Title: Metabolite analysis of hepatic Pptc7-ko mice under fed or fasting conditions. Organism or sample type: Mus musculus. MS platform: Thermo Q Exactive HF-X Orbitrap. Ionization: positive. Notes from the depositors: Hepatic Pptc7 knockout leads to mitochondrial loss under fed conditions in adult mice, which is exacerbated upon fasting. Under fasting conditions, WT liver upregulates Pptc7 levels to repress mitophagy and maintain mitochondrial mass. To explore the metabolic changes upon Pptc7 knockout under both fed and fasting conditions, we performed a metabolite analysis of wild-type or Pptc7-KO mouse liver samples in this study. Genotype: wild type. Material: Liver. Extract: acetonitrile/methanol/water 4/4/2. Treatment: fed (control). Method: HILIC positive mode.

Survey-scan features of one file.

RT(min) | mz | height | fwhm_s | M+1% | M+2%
0.03 | 136.9400 | 1.1e6 | 28 | - | -
0.03 | 160.0966 | 3.8e5 | 28 | - | -
0.10 | 137.0649 | 6.0e5 | 28 | - | -
0.11 | 123.0553 | 1.0e6 | 28 | - | -
0.14 | 136.0481 | 4.9e5 | 27 | - | -
0.14 | 141.9126 | 3.7e5 | 28 | - | -
0.16 | 164.9671 | 5.9e5 | 28 | - | -
0.20 | 165.1132 | 5.3e5 | 28 | - | -
0.23 | 142.1225 | 6.0e5 | 28 | - | -
0.24 | 123.9407 | 2.6e6 | 29 | - | -
0.24 | 139.9145 | 2.6e6 | 30 | - | -
0.30 | 166.0972 | 6.6e5 | 25 | - | -
0.31 | 148.9931 | 3.4e6 | 26 | - | -
0.31 | 146.0186 | 3.0e6 | 28 | - | -
0.31 | 701.4083 | 1.5e6 | 28 | - | -
0.31 | 158.0962 | 4.6e5 | 28 | - | -
0.31 | 190.0196 | 4.4e5 | 26 | - | -
0.32 | 233.9705 | 3.9e5 | 25 | - | -
0.35 | 107.9670 | 3.8e6 | 26 | - | -
0.35 | 125.0709 | 7.2e5 | 27 | - | -
0.35 | 128.1069 | 5.9e5 | 28 | - | -
0.43 | 475.2965 | 1.7e6 | 3 | - | -
0.43 | 694.4945 | 1.1e6 | 12 | - | -
0.43 | 687.4411 | 4.7e5 | 27 | - | -
0.43 | 460.2686 | 3.8e5 | 27 | - | -
0.44 | 415.2107 | 2.5e6 | 13 | - | -
0.44 | 524.4576 | 2.0e6 | 3 | - | -
0.44 | 504.3228 | 1.7e6 | 4 | - | -
0.45 | 301.2158 | 1.1e6 | 4 | - | -
0.45 | 354.3360 | 4.2e5 | 2 | - | -
0.46 | 267.2103 | 1.7e6 | 2 | - | -
0.46 | 682.5389 | 1.6e6 | 2 | - | -
0.46 | 872.7679 | 1.6e6 | 3 | - | -
0.46 | 146.9801 | 1.5e6 | 29 | - | -
0.46 | 658.5393 | 1.3e6 | 2 | - | -
0.46 | 285.2210 | 1.3e6 | 2 | - | -
0.46 | 313.2728 | 1.2e6 | 2 | - | -
0.46 | 920.7677 | 1.2e6 | 3 | 53 | -
0.46 | 212.0947 | 1.2e6 | 26 | - | -
0.46 | 615.4951 | 1.2e6 | 2 | - | -
0.46 | 874.7826 | 1.1e6 | 3 | 51 | -
0.46 | 607.3900 | 1.1e6 | 3 | 42 | -
0.46 | 385.2933 | 1.1e6 | 2 | - | -
0.46 | 318.2997 | 9.2e5 | 25 | - | -
0.46 | 922.7818 | 7.0e5 | 3 | - | -
0.46 | 896.7680 | 6.5e5 | 3 | - | -
0.46 | 283.2052 | 6.0e5 | 2 | - | -
0.46 | 284.2133 | 5.5e5 | 2 | - | -
0.46 | 870.7525 | 5.3e5 | 3 | - | -
0.46 | 894.7523 | 5.1e5 | 3 | - | -
0.46 | 898.7825 | 5.0e5 | 3 | - | -
0.46 | 540.4478 | 4.7e5 | 3 | - | -
0.46 | 256.2993 | 3.7e5 | 12 | - | -
0.46 | 413.3249 | 3.7e5 | 2 | - | -
0.46 | 438.3781 | 3.2e5 | 28 | - | -
0.47 | 447.3828 | 1.5e6 | 3 | - | -
0.47 | 424.3626 | 4.9e5 | 2 | - | -
0.48 | 451.1937 | 3.2e6 | 2 | - | -
0.48 | 172.0787 | 2.4e6 | 4 | - | -
0.48 | 336.3111 | 2.4e6 | 3 | - | -
0.48 | 130.1589 | 1.9e6 | 6 | - | -
0.48 | 188.0560 | 1.7e6 | 4 | - | -
0.48 | 445.2007 | 1.7e6 | 2 | - | -
0.49 | 410.2192 | 3.0e6 | 3 | - | -
0.49 | 390.2744 | 2.7e6 | 3 | - | -
0.49 | 96.1560 | 1.9e6 | 3 | - | -
0.49 | 132.0476 | 1.3e6 | 7 | - | -
0.49 | 292.2013 | 3.9e6 | 3 | - | -
0.49 | 393.7902 | 2.9e6 | 4 | - | -
0.49 | 392.7741 | 2.7e6 | 2 | - | -
0.49 | 507.2715 | 2.2e6 | 3 | - | -
0.49 | 351.3226 | 1.9e6 | 5 | - | -
0.49 | 361.2347 | 1.8e6 | 4 | - | -
0.49 | 480.2440 | 1.8e6 | 2 | - | -
0.49 | 148.0246 | 1.4e6 | 3 | - | -
0.49 | 275.1750 | 1.3e6 | 3 | - | -
0.49 | 94.1899 | 1.2e6 | 2 | - | -
0.50 | 502.3160 | 2.7e6 | 2 | - | -
0.50 | 116.0706 | 2.2e6 | 4 | - | -
0.50 | 178.0317 | 1.9e6 | 4 | - | -
0.50 | 96.1577 | 1.5e6 | 3 | - | -
0.51 | 291.2524 | 2.8e6 | 2 | - | -
0.52 | 279.1219 | 2.5e6 | 3 | - | -
0.52 | 277.1065 | 1.9e6 | 3 | - | -
0.53 | 236.1179 | 3.7e6 | 2 | - | -
0.53 | 106.0653 | 3.6e6 | 3 | - | -
0.53 | 147.0649 | 3.6e6 | 3 | - | -
0.53 | 111.0441 | 3.6e6 | 2 | - | -
0.53 | 144.0805 | 3.3e6 | 3 | - | -
0.53 | 270.2422 | 3.3e6 | 3 | - | -
0.53 | 415.7586 | 3.0e6 | 2 | - | -
0.53 | 129.0545 | 2.8e6 | 3 | - | -
0.53 | 407.3362 | 2.8e6 | 2 | - | -
0.53 | 413.1948 | 2.6e6 | 4 | - | -
0.53 | 252.1378 | 2.4e6 | 2 | - | -
0.53 | 85.0288 | 2.3e6 | 3 | - | -
0.53 | 370.3313 | 2.1e6 | 3 | - | -
0.53 | 115.0543 | 2.1e6 | 3 | - | -
0.53 | 414.6564 | 2.1e6 | 2 | - | -
0.53 | 83.0496 | 2.0e6 | 3 | - | -
0.53 | 69.0340 | 1.6e6 | 2 | - | -
0.53 | 173.0957 | 1.6e6 | 3 | - | -
0.53 | 98.7521 | 1.4e6 | 3 | - | -
0.53 | 450.3503 | 1.4e6 | 6 | - | -
0.53 | 98.7539 | 1.3e6 | 3 | - | -
0.53 | 99.0443 | 1.3e6 | 3 | - | -
0.53 | 86.0968 | 9.1e5 | 4 | - | -
0.54 | 481.2191 | 3.3e6 | 2 | - | -
0.54 | 488.3579 | 3.2e6 | 2 | - | -
0.54 | 239.2112 | 3.2e6 | 3 | - | -
0.54 | 487.3591 | 2.7e6 | 2 | - | -
0.54 | 138.1275 | 2.3e6 | 35 | - | -
0.54 | 366.2995 | 1.7e6 | 4 | - | -
0.54 | 133.1010 | 1.6e6 | 5 | - | -
0.54 | 127.0389 | 1.3e6 | 3 | - | -
0.54 | 509.3475 | 1.2e6 | 3 | - | -
0.54 | 145.1220 | 3.5e6 | 2 | - | -
0.54 | 171.1488 | 1.6e6 | 2 | - | -
0.54 | 282.2783 | 1.5e6 | 4 | - | -
0.54 | 267.1220 | 1.4e6 | 2 | - | -
0.54 | 502.2793 | 1.3e6 | 3 | - | -
0.54 | 505.4103 | 1.3e6 | 4 | - | -
0.55 | 254.2472 | 2.6e6 | 4 | - | -
0.55 | 569.2288 | 2.1e6 | 4 | - | -
0.55 | 392.3120 | 1.6e6 | 3 | - | -
0.56 | 134.0962 | 3.2e6 | 4 | - | -
0.56 | 386.3251 | 2.2e6 | 3 | - | -
0.56 | 199.9902 | 1.9e6 | 2 | - | -
0.56 | 528.2694 | 1.9e6 | 4 | - | -
0.56 | 200.1641 | 1.6e6 | 3 | - | -
0.56 | 123.0804 | 1.4e6 | 4 | - | -
0.56 | 461.2718 | 1.2e6 | 3 | - | -
0.56 | 214.1797 | 1.1e6 | 3 | - | -
0.57 | 614.4826 | 3.1e6 | 2 | - | -
0.57 | 431.2055 | 2.7e6 | 2 | - | -
0.57 | 112.0758 | 1.6e6 | 4 | - | -
0.57 | 413.2525 | 1.6e6 | 2 | - | -
0.57 | 395.2414 | 1.4e6 | 2 | - | -
0.58 | 226.1797 | 3.8e6 | 3 | - | -
0.58 | 122.0965 | 2.9e6 | 2 | - | -
0.58 | 250.1107 | 2.7e6 | 2 | - | -
0.58 | 625.5178 | 2.7e6 | 2 | 43 | -
0.58 | 244.1904 | 2.2e6 | 2 | - | -
0.58 | 576.5059 | 2.1e6 | 2 | - | -
0.58 | 658.5085 | 2.0e6 | 2 | - | -
0.58 | 601.5176 | 1.9e6 | 2 | - | -
0.58 | 116.0706 | 1.7e6 | 8 | - | -
0.58 | 156.1016 | 1.5e6 | 2 | - | -
0.58 | 511.2295 | 1.3e6 | 6 | - | -
0.58 | 499.2728 | 1.3e6 | 3 | - | -
0.58 | 812.5424 | 1.3e6 | 3 | - | -
0.58 | 109.1013 | 1.2e6 | 3 | - | -
0.58 | 651.5331 | 1.1e6 | 4 | - | -
0.58 | 227.2001 | 9.7e5 | 3 | - | -
0.58 | 95.0859 | 8.8e5 | 3 | - | -
0.59 | 623.5023 | 3.0e6 | 3 | 56 | -
0.59 | 514.2829 | 2.8e6 | 3 | - | -
0.59 | 482.2922 | 2.3e6 | 2 | - | -
0.59 | 517.3295 | 2.1e6 | 2 | - | -
0.59 | 500.3045 | 2.0e6 | 2 | - | -
0.59 | 361.2729 | 1.6e6 | 3 | - | -
0.59 | 478.2614 | 1.3e6 | 2 | - | -
0.59 | 522.2848 | 1.3e6 | 3 | - | -
0.59 | 543.3009 | 8.2e5 | 3 | - | -
0.60 | 767.5389 | 3.5e6 | 11 | - | -
0.60 | 669.3077 | 2.8e6 | 3 | - | -
0.60 | 581.2554 | 1.7e6 | 3 | 32 | -
0.60 | 299.1483 | 1.6e6 | 4 | - | -
0.60 | 537.2299 | 1.4e6 | 3 | - | -
0.60 | 808.5127 | 1.3e6 | 4 | - | -
0.60 | 770.5606 | 1.3e6 | 13 | - | -
0.60 | 536.2640 | 8.5e5 | 5 | - | -
0.60 | 748.5259 | 7.4e5 | 7 | - | -
0.60 | 340.1956 | 7.0e5 | 4 | - | -
0.60 | 657.3652 | 3.7e6 | 3 | 35 | -
0.60 | 541.2610 | 3.5e6 | 3 | 31 | -
0.60 | 585.2870 | 3.0e6 | 3 | 30 | -
0.60 | 701.3908 | 2.7e6 | 3 | - | -
0.60 | 487.2976 | 2.4e6 | 6 | 72 | -
0.60 | 629.3131 | 2.4e6 | 3 | - | -
0.60 | 829.4386 | 2.3e6 | 5 | 39 | -
0.60 | 713.3338 | 2.1e6 | 3 | - | -
0.60 | 912.5344 | 2.1e6 | 3 | 50 | -
0.60 | 625.2816 | 2.0e6 | 4 | 35 | -
0.60 | 244.2265 | 1.9e6 | 2 | - | -
0.60 | 509.3107 | 1.8e6 | 3 | 67 | -
0.60 | 745.4177 | 1.5e6 | 3 | - | -
0.60 | 801.3861 | 1.4e6 | 3 | 29 | -
0.60 | 399.7472 | 1.4e6 | 3 | - | -
0.60 | 401.2612 | 1.4e6 | 3 | - | -
0.60 | 212.1488 | 1.1e6 | 6 | - | -
0.60 | 377.2333 | 1.1e6 | 3 | - | -
0.60 | 390.7316 | 9.1e5 | 3 | - | -
0.60 | 412.7451 | 8.3e5 | 4 | - | -
0.60 | 493.2035 | 7.6e5 | 4 | - | -
0.60 | 379.2476 | 6.8e5 | 9 | - | -
0.60 | 503.3050 | 5.3e5 | 2 | - | -
0.61 | 740.4637 | 2.9e6 | 4 | 37 | -
0.61 | 465.7867 | 1.6e6 | 5 | 35 | -
0.61 | 332.3152 | 1.4e6 | 3 | - | -
